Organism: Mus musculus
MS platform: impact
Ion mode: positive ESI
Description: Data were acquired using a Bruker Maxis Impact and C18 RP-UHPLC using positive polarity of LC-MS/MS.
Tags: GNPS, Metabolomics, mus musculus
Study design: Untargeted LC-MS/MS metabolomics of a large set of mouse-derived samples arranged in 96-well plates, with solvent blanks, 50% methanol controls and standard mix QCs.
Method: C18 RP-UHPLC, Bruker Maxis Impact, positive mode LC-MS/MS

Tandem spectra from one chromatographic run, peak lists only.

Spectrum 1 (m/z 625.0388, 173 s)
477.9900   4 | 540.0064   12 | 558.0177   4 |
622.0288   100 | 623.0316   19

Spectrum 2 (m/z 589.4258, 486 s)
82.4622   5 | 589.4287   100

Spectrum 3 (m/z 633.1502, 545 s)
223.0644   11 | 225.0618   6 | 226.0418   2 |
227.0396   2 | 283.0475   3 | 285.0114   4 |
286.0084   4 | 287.0056   5 | 299.0618   5 |
300.0617   4 | 301.0626   3 | 355.0731   10 |
356.0715   11 | 357.0670   17 | 358.0706   8 |
359.0519   5 | 373.0953   7 | 374.0946   3 |
633.1487   100

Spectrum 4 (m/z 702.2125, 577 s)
147.0647   6 | 149.0472   9 | 223.0635   50 |
224.0643   16 | 225.0485   12 | 226.0417   6 |
266.9992   11 | 281.0486   16 | 285.0097   28 |
287.0074   7 | 297.0850   8 | 299.0620   51 |
300.0641   10 | 301.0565   9 | 341.0174   26 |
342.0190   10 | 355.0691   100 | 356.0696   37 |
357.0680   28 | 359.0292   33 | 360.0271   17 |
371.0996   31 | 372.0991   7 | 373.0950   7 |
429.0874   25 | 430.0916   7 | 445.1220   6 |
446.1110   6

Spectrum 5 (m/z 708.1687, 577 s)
147.0662   4 | 225.0409   4 | 355.0731   6 |
357.0679   10 | 358.0671   8 | 361.0280   6 |
430.1092   5 | 708.1681   100

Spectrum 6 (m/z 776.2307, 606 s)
149.0459   17 | 221.0868   6 | 223.0636   35 |
224.0661   11 | 225.0478   6 | 267.0017   8 |
281.0505   19 | 285.0132   15 | 286.0094   8 |
297.0864   7 | 299.0616   27 | 300.0592   12 |
341.0187   17 | 342.0134   6 | 355.0694   100 |
356.0698   44 | 357.0719   26 | 358.0695   6 |
359.0276   38 | 360.0278   8 | 371.1018   32 |
372.1062   13 | 373.0857   8 | 429.0848   21 |
430.0910   12 | 431.0838   15 | 445.1181   14 |
503.1129   6
